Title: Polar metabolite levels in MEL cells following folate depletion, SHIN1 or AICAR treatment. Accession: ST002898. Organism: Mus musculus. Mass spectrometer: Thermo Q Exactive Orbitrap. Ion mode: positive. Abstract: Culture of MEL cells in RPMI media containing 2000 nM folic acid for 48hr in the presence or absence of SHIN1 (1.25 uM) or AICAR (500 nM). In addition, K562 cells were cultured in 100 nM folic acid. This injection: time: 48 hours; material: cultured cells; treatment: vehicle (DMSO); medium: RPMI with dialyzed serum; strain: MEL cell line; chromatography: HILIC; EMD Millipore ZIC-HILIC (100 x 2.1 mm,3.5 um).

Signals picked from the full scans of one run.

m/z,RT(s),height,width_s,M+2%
339.289,97,4.9e6,7,2
838.559,97,3.1e6,9,29
385.274,97,2.8e6,6,1
902.395,99,8.0e6,9,17
885.368,99,6.5e6,9,14
869.373,99,4.6e6,7,20
904.591,99,1.9e6,12,-
81.394,102,3.1e6,6,-
654.332,102,2.7e6,9,-
391.285,102,1.0e7,10,-
782.569,103,1.3e7,16,-
806.570,103,9.8e6,13,-
832.586,103,8.9e6,13,-
834.601,103,5.9e6,16,26
794.604,103,3.6e6,16,-
740.523,103,3.5e6,17,-
764.522,103,2.4e6,13,-
792.590,103,2.2e6,16,-
768.551,103,2.1e6,20,-
732.554,105,1.0e8,22,13
758.569,105,9.8e7,19,-
784.585,105,2.6e7,19,-
730.539,105,2.5e7,17,-
704.523,105,2.1e7,19,-
744.591,105,1.5e7,29,-
808.585,105,1.4e7,14,-
706.538,105,1.2e7,27,12
756.554,105,1.1e7,16,-
772.585,105,8.5e6,22,-
810.600,105,7.3e6,16,-
770.605,105,6.4e6,23,-
780.554,105,6.2e6,14,-
766.537,105,5.4e6,16,-
744.555,105,4.9e6,20,-
776.581,105,4.5e6,14,19
81.394,105,4.2e6,9,-
84.285,105,3.8e6,19,-
812.616,105,3.0e6,29,-
87.400,105,3.0e6,27,-
742.575,105,2.2e6,22,-
702.507,105,2.2e6,13,-
804.555,105,2.1e6,13,-
84.283,105,2.0e6,19,-
760.585,106,1.2e8,33,13
786.601,106,8.0e7,29,16
718.575,106,2.0e7,32,-
746.570,106,1.0e7,27,13
678.507,106,6.3e6,19,-
718.539,106,4.9e6,23,25
84.509,106,4.7e6,22,-
768.590,106,4.0e6,22,-
754.538,106,3.1e6,16,-
716.559,106,2.6e6,19,-
84.508,106,2.4e6,26,-
84.620,106,2.0e6,33,-
796.621,106,2.0e6,27,-
361.222,106,1.1e7,13,-
378.249,107,5.2e6,10,-
81.393,107,2.0e6,17,-
408.369,109,5.7e6,14,4
362.226,109,2.4e6,10,-
692.559,109,2.4e6,33,-
393.286,110,1.3e8,13,3
376.260,110,3.8e7,13,3
746.606,112,3.0e7,48,-
772.621,112,1.1e7,36,-
352.160,112,4.9e6,10,4
391.342,112,4.9e6,14,-
814.632,112,3.5e6,48,-
789.617,112,3.4e6,48,-
732.587,112,2.1e6,26,-
236.113,113,6.9e6,7,-
159.065,115,4.4e6,7,-
522.356,118,5.7e6,18,-
748.613,118,3.7e6,56,-
524.372,118,3.6e6,20,-
228.196,119,4.2e6,19,-
238.092,120,9.2e7,9,1
221.066,120,4.8e7,10,1
297.217,120,2.1e6,12,-
283.202,120,2.0e6,9,-
243.048,122,6.0e6,10,-
161.045,122,2.0e6,10,-
197.056,123,7.0e6,9,-
163.133,123,2.2e6,9,-
251.185,123,2.0e6,8,-
496.340,125,1.2e7,16,-
774.636,125,3.9e6,56,-
720.588,125,3.3e6,49,-
292.103,125,3.1e6,8,-
128.034,125,2.7e6,7,-
520.334,125,2.0e6,9,-
482.361,125,3.3e6,16,-
476.307,125,2.6e6,9,-
176.056,126,1.5e7,7,-
283.056,126,9.8e6,6,-
200.056,126,6.5e6,9,-
188.056,126,3.7e6,12,-
232.082,126,2.8e6,29,-
703.575,126,2.6e6,36,-
432.281,128,3.8e6,8,2
144.029,128,2.3e6,7,-
309.127,129,1.4e7,7,4
239.103,129,6.1e6,9,-
268.066,129,4.8e6,5,11
214.071,129,3.1e6,13,-
321.133,129,2.1e6,7,-
269.186,129,2.0e6,9,-
388.255,129,5.3e6,7,2
290.087,129,2.1e6,7,-
254.087,131,2.3e7,6,3
226.180,131,1.1e7,7,-
219.050,131,9.8e6,6,-
244.191,131,9.6e6,7,-
202.071,131,5.2e6,10,-
227.066,131,2.6e6,14,-
259.043,131,2.6e6,6,-
230.066,132,1.2e7,9,-
148.061,132,3.5e6,7,-
162.076,132,2.7e6,12,-
344.228,132,8.3e6,6,3
218.066,133,3.1e8,7,1
199.072,133,2.9e7,9,-
130.050,133,2.1e7,7,-
186.040,133,1.5e7,7,-
251.176,133,9.8e6,7,-
235.093,133,6.3e6,7,-
192.087,133,5.7e6,7,-
158.045,133,5.5e6,9,-
243.098,133,5.2e6,9,-
261.061,133,5.1e6,6,-
170.045,133,5.0e6,9,-
206.066,133,3.9e6,20,-
167.045,133,3.3e6,9,-
160.061,133,3.0e6,7,-
281.098,133,2.7e6,5,-
232.045,133,2.5e6,6,-
248.077,133,2.4e6,20,-
197.092,133,2.4e6,9,-
258.059,134,6.1e6,8,-
310.249,134,3.6e6,7,-
178.071,135,1.9e7,7,-
300.202,135,9.2e6,6,-
236.077,135,8.6e6,9,-
283.175,135,4.2e6,6,-
332.098,135,3.6e6,5,-
211.108,135,3.2e6,12,-
187.072,135,3.2e6,13,-
213.051,135,3.0e6,10,-
156.066,135,2.0e6,7,-
183.077,136,3.2e7,9,1
239.149,136,1.7e7,7,-
222.097,136,8.6e6,7,-
256.176,136,5.8e6,4,-
264.108,136,4.8e6,6,-
274.092,136,3.8e6,6,-
192.160,136,3.3e6,9,-
234.097,136,2.8e6,17,-
224.056,136,2.4e6,10,-
155.082,138,4.1e6,12,-
252.108,138,2.9e6,15,-
169.061,138,2.6e6,14,-
221.066,139,7.7e6,16,-
203.055,141,1.0e8,13,1
185.056,141,7.3e7,12,1
238.092,141,4.1e7,12,2
244.082,141,2.1e7,13,-
243.048,141,1.5e7,10,-
143.034,141,9.3e6,13,-
175.060,141,7.5e6,12,-
171.040,141,6.0e6,12,-
250.092,141,5.2e6,17,-
121.003,141,2.4e6,12,-
115.039,141,2.1e6,13,-
185.092,142,1.8e7,30,-
240.108,142,2.5e6,23,-
195.123,143,3.2e7,16,-
117.055,143,2.3e6,22,-
212.150,143,2.1e6,16,-
262.092,144,1.9e6,28,-
215.067,145,5.6e6,16,-
813.685,145,4.0e6,65,-
278.087,145,3.2e6,25,-
147.074,145,2.0e6,12,-
213.087,146,4.1e6,27,-
198.088,146,2.4e6,16,-
114.092,148,4.9e6,12,-
148.077,149,6.7e6,12,-
199.072,151,5.5e7,13,1
141.066,151,1.8e7,13,-
221.054,151,3.8e6,13,-
145.050,151,3.5e6,16,-
204.051,151,3.4e6,14,-
109.040,151,3.2e6,12,-
302.098,151,2.8e6,17,-
242.066,151,2.5e6,23,-
181.061,151,2.4e6,14,-
125.071,152,8.0e6,7,-
155.045,152,7.7e6,10,-
228.123,152,2.3e6,16,-
